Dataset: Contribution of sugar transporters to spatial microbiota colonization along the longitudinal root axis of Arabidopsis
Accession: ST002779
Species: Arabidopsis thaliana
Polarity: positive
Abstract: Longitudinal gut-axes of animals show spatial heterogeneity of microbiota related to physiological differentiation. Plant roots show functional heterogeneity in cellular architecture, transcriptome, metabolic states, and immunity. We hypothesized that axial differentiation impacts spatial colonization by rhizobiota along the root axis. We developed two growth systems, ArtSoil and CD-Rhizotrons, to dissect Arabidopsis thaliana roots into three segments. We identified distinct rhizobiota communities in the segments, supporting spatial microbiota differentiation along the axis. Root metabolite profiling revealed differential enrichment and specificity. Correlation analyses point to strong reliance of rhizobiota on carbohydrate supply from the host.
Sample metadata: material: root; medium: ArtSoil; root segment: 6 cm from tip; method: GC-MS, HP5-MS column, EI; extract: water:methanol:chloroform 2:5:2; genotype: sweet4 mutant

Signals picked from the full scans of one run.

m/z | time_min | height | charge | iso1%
262.2 | 16.86 | 4.9e3 | 1 | 17
109.1 | 16.86 | 4.7e3 | - | -
150.1 | 16.86 | 3.9e3 | - | -
110.1 | 16.86 | 3.9e3 | - | -
155.0 | 16.86 | 3.5e3 | - | -
123.0 | 16.86 | 2.4e3 | - | -
220.1 | 16.86 | 2.0e3 | - | -
124.1 | 16.86 | 1.9e3 | - | -
137.0 | 16.86 | 1.7e3 | - | -
231.0 | 16.86 | 1.6e3 | - | -
201.1 | 16.86 | 1.5e3 | - | -
178.1 | 16.86 | 2.9e3 | - | -
138.0 | 16.86 | 1.3e3 | - | -
98.0 | 16.89 | 2.7e3 | - | -
339.3 | 16.89 | 9.6e3 | 1 | 29
145.0 | 16.89 | 5.1e3 | - | -
222.2 | 16.89 | 2.0e3 | - | -
185.0 | 16.89 | 1.6e3 | - | -
117.0 | 16.89 | 1.2e4 | 1 | 15
129.0 | 16.89 | 8.8e3 | - | -
84.0 | 16.89 | 2.7e3 | - | -
199.0 | 16.89 | 2.4e3 | - | -
257.0 | 16.89 | 1.4e3 | - | -
160.1 | 16.90 | 3.3e3 | - | -
262.2 | 16.91 | 2.9e3 | - | -
122.0 | 16.91 | 2.6e3 | - | -
402.3 | 16.91 | 1.5e3 | 1 | 38
81.1 | 16.91 | 7.7e3 | - | -
337.2 | 16.91 | 3.6e3 | - | -
178.1 | 16.91 | 1.5e3 | - | -
159.0 | 16.91 | 1.4e3 | - | -
338.2 | 16.91 | 1.4e3 | - | -
95.1 | 16.91 | 1.0e4 | - | -
93.0 | 16.91 | 5.8e3 | - | -
91.0 | 16.91 | 5.1e3 | - | -
121.0 | 16.91 | 4.7e3 | - | -
136.0 | 16.91 | 2.7e3 | - | -
163.0 | 16.91 | 1.9e3 | - | -
164.1 | 16.91 | 1.5e3 | - | -
92.0 | 16.91 | 1.3e3 | - | -
108.1 | 16.92 | 5.8e3 | - | -
80.0 | 16.92 | 5.0e3 | - | -
107.1 | 16.92 | 4.8e3 | - | -
135.1 | 16.92 | 4.6e3 | - | -
94.1 | 16.92 | 4.2e3 | - | -
335.2 | 16.92 | 3.5e3 | - | -
173.1 | 16.92 | 2.4e3 | - | -
243.0 | 16.92 | 1.4e3 | - | -
357.1 | 16.92 | 1.4e3 | - | -
101.0 | 16.92 | 2.7e3 | - | -
299.0 | 16.92 | 1.4e3 | - | -
339.3 | 16.93 | 9.5e3 | - | -
132.0 | 16.93 | 3.4e3 | - | -
264.2 | 16.93 | 2.1e3 | - | -
180.1 | 16.94 | 1.4e3 | - | -
89.0 | 16.95 | 1.9e3 | - | -
337.2 | 16.96 | 3.2e3 | 1 | 33
202.0 | 16.96 | 1.8e3 | - | -
263.1 | 16.96 | 1.4e3 | - | -
393.1 | 16.96 | 2.4e3 | - | -
221.0 | 16.96 | 1.8e3 | - | -
113.9 | 16.96 | 1.5e3 | - | -
262.1 | 16.96 | 3.3e3 | - | -
305.1 | 16.96 | 2.5e3 | - | -
217.1 | 16.97 | 8.3e3 | - | -
189.0 | 16.97 | 2.8e3 | - | -
394.1 | 16.97 | 2.0e3 | - | -
365.1 | 16.97 | 1.5e3 | 1 | 38
219.0 | 16.97 | 1.5e3 | - | -
172.0 | 16.97 | 1.4e3 | - | -
306.1 | 16.97 | 1.3e3 | - | -
364.1 | 16.97 | 2.8e3 | - | -
357.2 | 16.99 | 8.4e3 | 1 | 34
105.0 | 17.05 | 1.2e4 | - | -
70.1 | 17.05 | 1.1e4 | - | -
135.1 | 17.05 | 9.1e3 | 1 | 16
96.0 | 17.05 | 7.2e3 | - | -
107.0 | 17.05 | 6.8e3 | - | -
125.1 | 17.05 | 6.7e3 | - | -
223.1 | 17.05 | 6.4e3 | - | -
86.0 | 17.05 | 4.4e3 | - | -
139.1 | 17.05 | 3.9e3 | - | -
167.1 | 17.05 | 3.0e3 | - | -
88.0 | 17.05 | 2.8e3 | - | -
163.1 | 17.05 | 2.3e3 | - | -
266.2 | 17.05 | 2.0e3 | - | -
177.0 | 17.05 | 1.7e3 | - | -
142.1 | 17.05 | 1.5e3 | - | -
92.0 | 17.05 | 1.3e3 | - | -
241.1 | 17.05 | 1.2e4 | - | -
188.1 | 17.05 | 1.2e4 | 1 | 24
215.1 | 17.05 | 1.1e4 | - | -
99.0 | 17.05 | 1.1e4 | - | -
112.1 | 17.05 | 1.0e4 | - | -
327.3 | 17.05 | 9.8e3 | 1 | 34
229.1 | 17.05 | 8.8e3 | - | -
93.1 | 17.05 | 7.9e3 | - | -
173.1 | 17.05 | 7.6e3 | - | -
199.1 | 17.05 | 7.4e3 | 1 | 24
121.1 | 17.05 | 7.2e3 | - | -
115.0 | 17.05 | 6.7e3 | - | -
101.0 | 17.05 | 6.6e3 | - | -
213.1 | 17.05 | 6.2e3 | 1 | 25
154.1 | 17.05 | 6.1e3 | - | -
311.2 | 17.05 | 6.1e3 | 1 | 30
82.1 | 17.05 | 6.1e3 | - | -
174.1 | 17.05 | 6.0e3 | - | -
355.3 | 17.05 | 5.8e3 | - | -
157.0 | 17.05 | 5.6e3 | - | -
68.1 | 17.05 | 5.4e3 | - | -
123.1 | 17.05 | 5.4e3 | - | -
283.2 | 17.05 | 5.3e3 | 1 | 29
269.1 | 17.05 | 4.8e3 | - | -
91.0 | 17.05 | 4.8e3 | - | -
87.0 | 17.05 | 4.4e3 | - | -
339.3 | 17.05 | 4.3e3 | - | -
110.1 | 17.05 | 4.0e3 | - | -
168.1 | 17.05 | 4.0e3 | - | -
113.1 | 17.05 | 3.8e3 | - | -
210.1 | 17.05 | 3.5e3 | - | -
216.1 | 17.05 | 3.4e3 | - | -
153.1 | 17.05 | 3.0e3 | - | -
140.1 | 17.05 | 2.8e3 | - | -
90.0 | 17.05 | 2.5e3 | - | -
124.1 | 17.05 | 2.2e3 | - | -
325.2 | 17.05 | 2.1e3 | - | -
94.1 | 17.05 | 1.9e3 | - | -
237.2 | 17.05 | 1.9e3 | - | -
224.1 | 17.05 | 1.8e3 | - | -
114.0 | 17.05 | 1.8e3 | - | -
175.0 | 17.05 | 1.8e3 | - | -
151.0 | 17.05 | 1.5e3 | - | -
238.2 | 17.05 | 1.4e3 | - | -
247.1 | 17.05 | 1.4e3 | - | -
122.0 | 17.05 | 1.4e3 | - | -
203.1 | 17.06 | 6.3e3 | - | -
285.2 | 17.06 | 6.1e3 | 1 | 28
267.0 | 17.06 | 1.7e3 | - | -
265.1 | 17.06 | 1.5e3 | - | -
291.1 | 17.08 | 3.5e3 | - | -
292.1 | 17.08 | 1.8e3 | - | -
333.0 | 17.08 | 1.3e3 | - | -
398.1 | 17.09 | 7.7e3 | 1 | 32
204.1 | 17.09 | 6.5e3 | - | -
318.1 | 17.09 | 5.3e3 | 1 | 34
225.0 | 17.09 | 3.6e3 | - | -
245.1 | 17.09 | 2.8e3 | - | -
142.0 | 17.09 | 2.6e3 | - | -
367.0 | 17.09 | 1.9e3 | - | -
331.1 | 17.09 | 1.8e3 | - | -
190.0 | 17.09 | 1.8e3 | - | -
332.1 | 17.09 | 1.5e3 | - | -
255.1 | 17.09 | 9.3e3 | 1 | 26
422.1 | 17.09 | 7.9e3 | 1 | 42
270.1 | 17.09 | 6.5e3 | - | -
369.1 | 17.09 | 6.4e3 | - | -
587.3 | 17.09 | 6.0e3 | 1 | 50
305.1 | 17.09 | 4.8e3 | - | -
373.1 | 17.09 | 3.8e3 | 1 | 24
370.1 | 17.09 | 3.7e3 | - | -
169.0 | 17.09 | 3.7e3 | - | -
181.0 | 17.09 | 3.6e3 | - | -
394.1 | 17.09 | 3.0e3 | 1 | 41
497.2 | 17.09 | 2.5e3 | 1 | 46
432.2 | 17.09 | 2.2e3 | - | -
383.0 | 17.09 | 1.9e3 | 1 | 32
280.0 | 17.09 | 1.4e3 | - | -
381.1 | 17.09 | 1.4e3 | - | -
217.1 | 17.09 | 8.5e3 | - | -
317.1 | 17.09 | 6.1e3 | - | -
345.1 | 17.09 | 5.3e3 | - | -
239.0 | 17.09 | 5.0e3 | 1 | 27
407.1 | 17.09 | 3.6e3 | 1 | 34
308.0 | 17.09 | 2.9e3 | 1 | 28
387.1 | 17.09 | 2.8e3 | 1 | 43
389.1 | 17.09 | 2.1e3 | 1 | 39
306.1 | 17.09 | 2.1e3 | - | -
254.0 | 17.09 | 1.5e3 | - | -
434.1 | 17.09 | 1.4e3 | - | -
230.1 | 17.10 | 5.1e3 | - | -
205.0 | 17.10 | 2.9e3 | - | -
433.2 | 17.10 | 2.7e3 | - | -
371.1 | 17.10 | 1.6e3 | 1 | 39
375.0 | 17.10 | 1.3e3 | - | -
231.1 | 17.10 | 1.8e3 | - | -
182.0 | 17.11 | 2.6e3 | - | -
102.0 | 17.11 | 2.6e3 | - | -
170.0 | 17.11 | 1.9e3 | - | -
115.0 | 17.12 | 7.7e3 | - | -
244.1 | 17.12 | 6.2e3 | - | -
210.1 | 17.12 | 6.1e3 | - | -
297.1 | 17.12 | 6.0e3 | 1 | 32
184.1 | 17.12 | 4.7e3 | - | -
274.1 | 17.12 | 4.6e3 | 1 | 32
139.0 | 17.12 | 3.4e3 | - | -
141.0 | 17.12 | 3.1e3 | - | -
188.0 | 17.12 | 3.0e3 | - | -
195.0 | 17.12 | 2.8e3 | - | -
232.1 | 17.12 | 2.5e3 | - | -
140.0 | 17.12 | 2.3e3 | - | -
